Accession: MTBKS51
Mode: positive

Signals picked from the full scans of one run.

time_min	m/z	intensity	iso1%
16.12	567.456	8.0e1	-
16.12	717.559	5.5e1	-
16.12	694.721	5.4e1	-
16.13	447.370	2.1e2	-
16.13	515.440	1.7e2	-
16.13	599.524	1.6e2	-
16.13	439.400	1.5e2	-
16.13	682.623	1.3e2	-
16.13	353.294	1.1e2	-
16.13	702.685	1.0e2	-
16.13	596.499	9.4e1	-
16.13	458.375	8.9e1	-
16.13	706.708	7.9e1	-
16.13	368.327	6.5e1	-
16.13	747.586	5.3e1	-
16.13	922.732	5.3e1	-
16.13	711.643	4.8e1	-
16.13	453.412	1.9e2	-
16.13	584.509	1.9e2	-
16.13	489.418	1.9e2	-
16.13	571.485	1.8e2	-
16.13	627.560	1.5e2	-
16.13	377.301	1.3e2	-
16.13	486.405	1.2e2	-
16.13	380.328	1.2e2	-
16.13	397.349	1.1e2	-
16.13	357.273	1.0e2	-
16.13	583.485	1.0e2	-
16.13	457.361	9.9e1	-
16.13	461.281	9.4e1	-
16.13	428.424	8.1e1	-
16.13	707.505	7.8e1	-
16.13	669.615	7.6e1	-
16.13	691.691	7.3e1	-
16.13	414.404	7.2e1	-
16.13	430.342	5.7e1	-
16.14	446.362	1.1e2	-
16.14	741.446	7.8e1	-
16.14	415.307	7.7e1	-
16.14	368.314	7.3e1	-
16.14	716.704	7.1e1	-
16.14	699.644	6.0e1	-
16.14	339.276	4.8e1	-
16.14	313.243	4.5e1	-
16.15	587.537	1.7e2	-
16.15	702.555	1.2e2	-
16.15	434.380	1.1e2	-
16.15	677.672	9.8e1	-
16.15	407.347	8.3e1	-
16.15	728.692	7.3e1	-
16.15	665.684	7.2e1	-
16.15	838.584	7.1e1	-
16.15	667.688	7.0e1	-
16.15	406.348	6.9e1	-
16.15	102.094	5.6e1	-
16.16	503.437	1.8e2	-
16.16	640.588	1.7e2	-
16.16	654.606	1.7e2	-
16.16	141.966	1.1e2	-
16.16	696.633	1.0e2	-
16.16	611.639	9.7e1	-
16.16	394.352	9.5e1	-
16.16	681.580	5.5e1	-
16.16	442.345	4.3e1	-
16.17	441.386	1.8e2	-
16.17	465.341	1.7e2	-
16.17	686.533	1.6e2	57
16.17	647.618	1.6e2	-
16.17	514.433	1.3e2	-
16.17	655.577	1.1e2	-
16.17	355.307	1.0e2	-
16.17	716.559	9.8e1	70
16.17	700.547	7.4e1	-
16.17	382.350	5.9e1	-
16.17	404.330	4.9e1	-
16.17	390.310	4.6e1	-
16.18	557.479	1.8e2	-
16.18	501.420	1.5e2	-
16.18	641.567	1.2e2	-
16.18	319.304	1.1e2	-
16.18	434.376	1.1e2	-
16.18	710.648	1.0e2	-
16.18	415.312	7.9e1	-
16.18	660.508	7.5e1	-
16.18	687.659	6.7e1	-
16.18	395.347	6.7e1	-
16.19	658.516	1.4e2	-
16.19	714.680	9.0e1	-
16.19	695.593	7.2e1	-
16.19	427.401	7.2e1	-
16.19	715.563	4.8e1	-
16.19	676.669	1.9e2	-
16.19	612.542	1.8e2	-
16.19	573.406	1.8e2	-
16.19	377.297	1.3e2	-
16.19	541.445	1.3e2	-
16.19	471.375	1.1e2	-
16.19	692.694	1.1e2	-
16.19	665.678	9.9e1	-
16.19	740.657	8.9e1	-
